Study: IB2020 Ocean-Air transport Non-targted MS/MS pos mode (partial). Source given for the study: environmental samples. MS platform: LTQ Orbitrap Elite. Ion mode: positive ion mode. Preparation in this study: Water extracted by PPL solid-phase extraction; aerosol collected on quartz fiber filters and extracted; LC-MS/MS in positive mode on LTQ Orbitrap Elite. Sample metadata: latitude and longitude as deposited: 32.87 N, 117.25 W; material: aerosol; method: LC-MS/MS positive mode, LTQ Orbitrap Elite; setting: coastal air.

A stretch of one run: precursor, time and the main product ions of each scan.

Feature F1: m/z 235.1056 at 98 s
111.0532   19 | 137.0952   1 |
147.1165   1 | 148.9894   1 |
151.0385   47 | 171.1173   1 |
175.0754   1 | 175.1104   2 |
189.1275   1 | 189.1648   1 |
193.0864   1 | 199.1479   1 |
207.0308   2 | 217.0135   2 |
217.0486   1 | 217.0870   1 |
217.1223   2 | 217.1582   2 |
235.1063   100

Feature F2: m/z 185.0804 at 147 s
83.0487   5 | 95.0486   13 |
97.0644   14 | 111.0438   7 |
111.0797   10 | 115.0386   6 |
121.0645   7 | 125.0228   5 |
125.0592   100 | 127.0390   12 |
129.0695   6 | 135.0431   6 |
139.0748   69 | 141.0540   19 |
149.0591   7 | 153.0542   9 |
157.0642   7 | 157.1334   7 |
167.0697   62 | 167.1058   6 |
167.1172   6 | 185.0831   80

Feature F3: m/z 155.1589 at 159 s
91.0538   16 | 92.0600   27 |
109.0643   3 | 121.0977   76 |
131.9738   2 | 137.0594   2 |
155.1587   100

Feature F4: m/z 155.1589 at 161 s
91.0539   17 | 92.0602   30 |
121.0978   76 | 155.1589   100

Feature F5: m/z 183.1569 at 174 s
123.0801   3 | 165.0908   3 |
165.1461   100 | 183.1580   7

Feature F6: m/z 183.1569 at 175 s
123.0801   4 | 137.0956   2 |
165.0904   4 | 165.1461   100 |
183.1578   8

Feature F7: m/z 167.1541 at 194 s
107.0852   1 | 121.0645   1 |
121.1010   1 | 125.0596   1 |
139.0751   1 | 149.0596   1 |
149.0962   1 | 149.1073   1 |
167.1539   100

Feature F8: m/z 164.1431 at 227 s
136.0467   1 | 140.0616   1 |
164.1429   100

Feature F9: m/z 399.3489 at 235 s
54.9793   5 | 70.0876   5 |
78.9090   5 | 83.0107   5 |
92.9446   5 | 119.8469   5 |
122.9254   6 | 181.1715   6 |
182.1898   100 | 228.0410   5 |
228.1007   5 | 241.7947   5 |
320.3074   6 | 397.0839   5

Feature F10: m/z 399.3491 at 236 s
96.1277   4 | 142.0231   5 |
145.0672   4 | 182.1904   100 |
182.8236   5 | 184.8498   4 |
187.8686   4 | 212.2220   4 |
227.0312   4 | 245.0608   4 |
252.1418   4 | 267.1722   4 |
305.1162   4 | 305.1448   4 |
325.0803   4 | 362.6982   4 |
378.2528   4

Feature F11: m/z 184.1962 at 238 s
101.1152   2 | 102.1182   1 |
184.1972   100

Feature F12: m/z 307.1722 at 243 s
185.1360   100 | 186.1393   6 |
307.1726   82

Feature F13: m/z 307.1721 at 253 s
185.1360   100 | 186.1394   7 |
307.1727   82

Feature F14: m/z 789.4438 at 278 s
789.4434   100 | 789.5654   3 |
789.6254   3

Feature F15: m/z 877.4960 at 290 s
227.0924   1 | 877.4949   100

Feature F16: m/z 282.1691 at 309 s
112.0750   8 | 119.0595   4 |
173.0958   17 | 173.1329   4 |
183.1164   43 | 187.1113   4 |
189.1018   5 | 195.0912   9 |
201.1269   80 | 208.0316   5 |
211.1109   4 | 212.0635   8 |
212.1174   15 | 219.1380   8 |
229.1217   41 | 236.0648   4 |
247.1322   100 | 254.0814   4 |
264.1284   10 | 264.1584   5 |
265.1428   28 | 265.1909   8

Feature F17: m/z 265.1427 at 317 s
73.0644   6 | 97.0642   2 |
123.0799   3 | 159.1165   3 |
173.1315   3 | 177.0905   2 |
183.1160   3 | 187.1113   3 |
189.0905   3 | 191.0695   3 |
195.0643   6 | 201.1268   9 |
205.0488   2 | 205.0846   5 |
205.1216   6 | 219.1003   3 |
219.1371   7 | 229.1216   9 |
233.0798   4 | 247.0963   3 |
247.1321   18 | 265.1408   100

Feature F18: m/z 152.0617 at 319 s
103.0539   1 | 127.0546   1 |
145.0645   2 | 146.0680   1 |
150.0464   1 | 152.0617   100

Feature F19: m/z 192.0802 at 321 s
146.1041   1 | 160.0749   2 |
169.0643   30 | 192.0803   100

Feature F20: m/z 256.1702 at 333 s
160.0305   6 | 167.0849   100 |
174.0480   3 | 180.1012   4 |
184.0301   7 | 188.0259   3 |
208.0314   9 | 212.0260   10 |
213.0538   3 | 220.0322   9 |
224.0715   8 | 226.0424   10 |
228.0390   5 | 228.0735   9 |
228.1051   5 | 228.1391   3 |
230.0697   3 | 236.0241   14 |
238.0882   5 | 238.2174   5 |
240.0225   6 | 256.1687   96

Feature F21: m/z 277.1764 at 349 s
189.0902   2 | 217.0829   4 |
217.1194   2 | 231.1010   2 |
231.1368   2 | 235.0938   2 |
245.0795   3 | 259.0946   3 |
259.1310   5 | 259.1673   2 |
277.1758   100

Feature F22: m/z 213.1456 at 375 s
167.0857   1 | 185.0589   1 |
185.0954   1 | 195.0802   1 |
213.1454   100

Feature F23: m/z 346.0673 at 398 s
303.0492   2 | 331.0442   14 |
332.0480   2 | 346.0674   100

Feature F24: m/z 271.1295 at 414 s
71.0492   1 | 109.1010   1 |
114.0911   1 | 169.0967   20 |
197.0950   1 | 201.0915   1 |
211.0747   1 | 211.1113   1 |
215.0695   1 | 225.0909   1 |
225.1271   1 | 225.1633   1 |
229.0851   1 | 229.1213   1 |
239.0694   1 | 243.0641   1 |
243.1014   2 | 243.1361   2 |
253.0850   3 | 253.1210   2 |
253.1571   1 | 271.1299   100

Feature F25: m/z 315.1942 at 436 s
163.0747   2 | 187.0748   4 |
187.1110   3 | 187.1478   1 |
191.0702   2 | 213.1267   8 |
227.1791   2 | 241.1945   3 |
251.1787   11 | 259.1323   8 |
269.1521   2 | 269.1893   28 |
283.0950   4 | 287.0533   2 |
287.1996   8 | 297.0772   2 |
297.1105   1 | 297.1505   2 |
297.1833   9 | 297.2153   2 |
300.0612   2 | 315.1911   100

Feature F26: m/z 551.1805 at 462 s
61.9747   8 | 97.1010   8 |
119.0957   8 | 123.0419   13 |
151.0377   9 | 163.0737   16 |
207.7891   9 | 209.0780   18 |
251.1255   14 | 275.1620   9 |
277.1409   11 | 279.1205   13 |
281.1011   9 | 287.0847   100 |
291.1574   15 | 293.1339   16 |
307.1519   11 | 323.1427   8 |
351.1428   12 | 363.1773   15 |
379.1771   12 | 385.2176   9

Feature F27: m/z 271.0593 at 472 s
104.0700   1 | 271.0591   100

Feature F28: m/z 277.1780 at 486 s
121.1006   1 | 135.1162   1 |
149.0226   2 | 149.1319   1 |
219.1121   42 | 221.0784   1 |
231.1734   1 | 249.0914   1 |
259.0762   1 | 259.1682   2 |
259.2042   1 | 277.1765   100

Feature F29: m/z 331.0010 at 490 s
98.9837   16 | 203.1066   16 |
267.1732   12 | 271.0939   11 |
271.1676   15 | 285.1842   28 |
298.0462   14 | 301.1765   13 |
303.1001   15 | 303.1960   11 |
313.1783   24 | 313.2171   12 |
316.0560   100

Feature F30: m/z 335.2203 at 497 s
105.0693   1 | 109.1006   1 |
123.0798   1 | 131.0485   3 |
133.1003   2 | 149.0950   1 |
151.1111   1 | 179.1059   4 |
193.0830   3 | 201.1629   1 |
235.1298   1 | 271.2047   3 |
275.1624   2 | 275.1988   1 |
289.1779   1 | 289.2151   4 |
299.1982   2 | 307.0954   1 |
307.1300   1 | 317.1728   2 |
317.2097   5 | 335.2178   100

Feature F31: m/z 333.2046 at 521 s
81.0334   2 | 95.0487   2 |
95.0851   2 | 119.0851   2 |
123.0802   1 | 125.0594   2 |
133.1008   2 | 135.0799   2 |
147.1167   2 | 149.0959   2 |
159.1166   2 | 165.0906   2 |
189.1269   2 | 245.1898   2 |
255.1741   2 | 269.1890   4 |
273.1845   4 | 287.1996   6 |
297.1844   3 | 315.1947   6 |
315.2300   2 | 333.2029   100

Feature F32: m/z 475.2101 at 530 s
107.0486   29 | 147.0424   1 |
219.1742   2 | 220.1769   2 |
229.1406   1 | 275.1607   2 |
291.1559   1 | 327.1576   8 |
369.1681   37 | 387.1769   1 |
475.2097   100

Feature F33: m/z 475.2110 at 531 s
107.0487   30 | 108.0521   2 |
121.0644   1 | 147.0439   1 |
149.0597   1 | 275.1613   1 |
327.1582   8 | 328.1619   1 |
369.1686   29 | 370.1718   4 |
475.2103   100

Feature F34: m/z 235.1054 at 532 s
111.0533   21 | 151.0387   51 |
152.0420   3 | 235.1057   100

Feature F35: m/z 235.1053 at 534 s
111.0533   18 | 151.0387   47 |
152.0419   1 | 235.1056   100

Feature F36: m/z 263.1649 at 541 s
59.0497   1 | 147.0801   3 |
175.0750   1 | 189.1270   1 |
199.1475   1 | 203.1426   2 |
205.1218   6 | 217.1582   11 |
221.1524   1 | 245.1530   27 |
245.1898   1 | 263.1634   100

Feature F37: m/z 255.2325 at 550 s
81.0694   46 | 83.0851   59 |
95.0851   53 | 97.1008   52 |
107.0852   44 | 109.1011   63 |
121.1010   55 | 123.1166   43 |
135.1163   79 | 149.1319   62 |
153.1276   41 | 163.1478   50 |
195.1162   47 | 209.1316   42 |
213.1278   82 | 219.2104   100 |
227.0706   52 | 227.1066   63 |
227.1430   48 | 237.1293   47 |
237.1640   70 | 237.2213   65

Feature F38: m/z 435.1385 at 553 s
115.0749   12 | 146.9814   16 |
203.0439   7 | 221.0544   10 |
321.1428   100 | 389.1064   2 |
407.1172   8 | 412.1225   2

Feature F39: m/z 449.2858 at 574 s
83.0484   1 | 95.0850   1 |
107.0848   1 | 109.1005   1 |
123.1162   1 | 135.1158   1 |
162.9749   1 | 175.0149   1 |
193.0833   1 | 243.0473   1 |
257.0622   1 | 271.0766   1 |
336.9820   4 | 365.0850   1 |
383.0956   1 | 393.0441   8 |
403.1219   3 | 408.1250   2 |
421.1324   13 | 426.1377   15 |
444.1488   12 | 449.2855   100

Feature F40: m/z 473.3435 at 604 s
472.3344   1 | 473.2867   10 |
473.3429   100

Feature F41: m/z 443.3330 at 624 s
142.9378   1 | 443.3324   100

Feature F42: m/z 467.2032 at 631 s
81.0694   2 | 109.1008   3 |
198.9642   37 | 242.9540   29 |
283.2232   6 | 311.0889   53 |
355.0787   100 | 467.2037   97

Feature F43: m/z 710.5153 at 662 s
121.0430   3 | 125.8840   3 |
197.8260   4 | 199.1312   4 |
223.9786   3 | 227.2003   3 |
266.3065   3 | 412.3362   3 |
440.2015   5 | 441.2079   3 |
495.2611   13 | 496.2677   65 |
497.2705   79 | 551.3224   6 |
552.3295   46 | 553.3323   100 |
567.4451   3 | 608.1121   3 |
608.3925   13 | 609.3939   39 |
621.4028   3 | 665.4475   6

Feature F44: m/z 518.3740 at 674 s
63.0786   2 | 85.9660   2 |
104.0061   2 | 204.9110   2 |
262.9502   2 | 270.0002   3 |
276.1162   3 | 309.1660   3 |
310.1045   2 | 389.7434   2 |
454.8150   2 | 470.9476   3 |
518.3733   100

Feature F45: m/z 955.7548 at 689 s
63.0189   3 | 74.9897   3 |
107.0745   3 | 131.9590   3 |
211.9426   3 | 227.1723   3 |
245.2238   5 | 263.2355   6 |
281.0318   3 | 311.3586   3 |
321.2390   55 | 329.6990   3 |
337.2727   18 | 344.0256   3 |
359.1809   3 | 504.3180   3 |
564.3093   3 | 657.5044   100 |
662.5908   3 | 758.9383   3 |
942.3775   3 | 955.7618   55

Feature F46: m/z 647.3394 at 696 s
55.0272   1 | 63.0037   1 |
68.0112   1 | 70.0393   1 |
178.1656   1 | 181.0823   1 |
184.8499   1 | 255.2919   1 |
350.2300   1 | 391.2083   2 |
475.3389   1 | 489.3541   1 |
506.4455   1 | 517.3790   1 |
527.3892   4 | 529.4504   1 |
587.4941   1 | 647.3367   100

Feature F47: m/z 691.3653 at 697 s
60.9639   1 | 86.9514   1 |
111.9201   1 | 117.0644   1 |
117.8559   1 | 137.9144   1 |
161.8206   1 | 170.1451   1 |
174.0328   1 | 216.8718   1 |
238.9426   1 | 239.0818   1 |
279.8729   1 | 322.3559   1 |
325.2994   1 | 407.2023   1 |
540.0309   1 | 571.4086   2 |
691.3647   100

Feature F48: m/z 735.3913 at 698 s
56.9319   2 | 60.9941   2 |
63.0103   2 | 116.9243   2 |
182.8393   2 | 186.2001   2 |
186.9562   2 | 283.2621   10 |
311.2936   4 | 315.8283   2 |
390.7542   2 | 428.3938   2 |
483.8273   2 | 485.6559   2 |
615.4273   4 | 735.3891   100

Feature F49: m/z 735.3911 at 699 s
51.9296   3 | 65.9689   2 |
70.9391   3 | 78.0628   3 |
103.8925   3 | 124.1457   2 |
128.0391   3 | 138.9831   3 |
210.0968   3 | 251.1268   3 |
282.2329   3 | 283.2615   12 |
284.2640   3 | 300.7155   3 |
307.9850   3 | 311.2910   5 |
318.0096   2 | 382.9335   2 |
515.3929   3 | 524.0512   3 |
643.9832   3 | 735.3889   100

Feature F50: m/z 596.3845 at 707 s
327.0785   2 | 383.1390   21 |
439.2012   100 | 495.2638   33 |
551.3267   2

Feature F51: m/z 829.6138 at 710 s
63.9472   3 | 71.1023   3 |
71.9503   3 | 73.8835   3 |
103.9550   3 | 109.1006   4 |
109.9384   3 | 123.0130   3 |
193.1848   3 | 195.0984   4 |
214.2044   3 | 214.7928   3 |
264.8168   3 | 267.2087   3 |
321.2388   22 | 337.2715   9 |
393.7820   3 | 452.1117   3 |
531.3627   100 | 657.5009   24 |
829.6101   65

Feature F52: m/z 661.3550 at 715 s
61.8865   22 | 65.9495   19 |
74.0996   18 | 75.9473   18 |
77.0787   17 | 92.0463   17 |
99.9245   24 | 108.8468   18 |
134.9892   20 | 165.0878   24 |
195.0983   38 | 200.7969   18 |
405.2217   64 | 408.4127   19 |
434.9850   22 | 444.2773   21 |
467.3719   23 | 489.3524   100 |
541.3988   23 | 601.4847   19 |
653.2508   20

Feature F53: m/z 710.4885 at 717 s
119.0850   2 | 133.1008   4 |
135.1168   3 | 199.1685   4 |
248.2360   11 | 259.2407   12 |
264.2664   3 | 272.2561   11 |
276.2673   100 | 294.2788   9 |
338.3030   5 | 368.3125   4 |
439.1992   5 | 479.2332   19 |
495.2661   8 | 497.2419   31 |
532.5049   3 | 535.2946   71 |
553.3045   30 | 591.3567   86 |
609.3644   6 | 647.4189   74

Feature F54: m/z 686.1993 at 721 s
91.0569   39 | 114.0732   8 |
149.0440   10 | 167.0547   42 |
225.0418   22 | 227.0218   8 |
239.0940   50 | 240.0945   16 |
241.0938   20 | 285.0076   14 |
299.0619   24 | 300.0599   10 |
301.0578   18 | 355.0681   21 |
356.0670   14 | 357.0662   27 |
359.0274   88 | 360.0268   47 |
361.0248   100 | 375.0734   11 |
420.9921   9 | 431.0825   13

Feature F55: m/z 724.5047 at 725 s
95.0642   4 | 162.0245   4 |
212.8575   4 | 230.0916   4 |
293.2494   4 | 331.8896   4 |
334.0753   4 | 402.4373   6 |
460.2940   4 | 493.2462   20 |
495.2609   8 | 549.2364   4 |
549.3103   81 | 551.3202   10 |
605.3723   100 | 661.4368   39

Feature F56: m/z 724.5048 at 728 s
92.0154   3 | 181.0938   2 |
340.6710   3 | 371.9892   2 |
376.7412   3 | 402.9897   2 |
439.2016   11 | 455.1930   6 |
493.2465   6 | 495.2640   29 |
511.2585   87 | 529.2645   7 |
549.3118   10 | 551.3264   17 |
567.3215   100 | 585.3275   5 |
589.6643   3 | 605.3719   9 |
607.3868   3 | 623.3847   36 |
661.4245   4 | 679.4369   6

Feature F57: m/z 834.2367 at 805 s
91.0566   23 | 167.0547   60 |
221.0824   14 | 225.0410   24 |
227.0205   13 | 239.0940   72 |
240.0939   20 | 241.0906   16 |
285.0079   20 | 299.0602   100 |
300.0587   30 | 301.0580   46 |
355.0675   54 | 356.0688   38 |
357.0675   59 | 359.0274   34 |
360.0268   20 | 361.0248   35 |
373.0776   12 | 374.0782   11 |
375.0770   12 | 417.0320   10

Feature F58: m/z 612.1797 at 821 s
91.0567   44 | 149.0441   9 |
167.0547   31 | 221.0821   12 |
239.0939   52 | 240.0948   16 |
241.0904   27 | 285.0076   21 |
286.0080   11 | 287.0085   16 |
299.0603   36 | 300.0611   17 |
301.0580   37 | 303.0193   12 |
305.0179   10 | 355.0681   58 |
356.0686   36 | 357.0661   100 |
373.0784   9 | 375.0764   18 |
417.0303   11 | 420.9915   19

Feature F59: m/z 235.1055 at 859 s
111.0531   17 | 113.9633   1 |
121.1008   1 | 131.9742   2 |
135.0804   1 | 151.0385   46 |
175.1110   1 | 175.1476   1 |
179.1066   1 | 189.1266   1 |
189.1627   1 | 207.1011   1 |
211.9268   2 | 217.0850   1 |
217.1221   2 | 217.1590   3 |
226.8936   2 | 229.9278   1 |
235.1060   100

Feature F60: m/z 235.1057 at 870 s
111.0532   18 | 131.9736   2 |
133.1005   1 | 151.0386   51 |
159.1167   1 | 173.1310   1 |
175.1118   2 | 175.1475   2 |
179.1069   2 | 189.0906   1 |
193.1221   1 | 211.9286   2 |
217.0853   2 | 217.1218   2 |
217.1589   2 | 235.1062   100

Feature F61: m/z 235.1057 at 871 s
111.0533   17 | 113.9632   1 |
131.9739   1 | 133.1010   1 |
151.0387   47 | 159.1157   1 |
161.0951   1 | 161.1342   1 |
175.0763   2 | 175.1118   2 |
175.1481   2 | 189.0915   2 |
189.1632   2 | 193.1216   1 |
211.9272   2 | 217.0860   1 |
217.1224   2 | 217.1577   3 |
235.1064   100

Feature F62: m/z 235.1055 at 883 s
111.0530   19 | 119.0853   1 |
131.9738   1 | 151.0384   51 |
161.0954   1 | 161.1316   1 |
175.0747   1 | 175.1111   2 |
175.1485   1 | 179.1061   1 |
189.1262   1 | 189.1624   1 |
193.0859   1 | 193.1218   1 |
199.1479   1 | 207.1020   1 |
211.9275   1 | 217.0858   1 |
217.1220   2 | 217.1581   3 |
235.1059   100

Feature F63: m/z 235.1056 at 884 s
111.0533   16 | 151.0387   50 |
175.1115   2 | 175.1478   2 |
189.0905   1 | 189.1268   1 |
189.1642   1 | 193.0849   1 |
193.1217   1 | 217.0850   2 |
217.1194   2 | 217.1578   3 |
235.1063   100
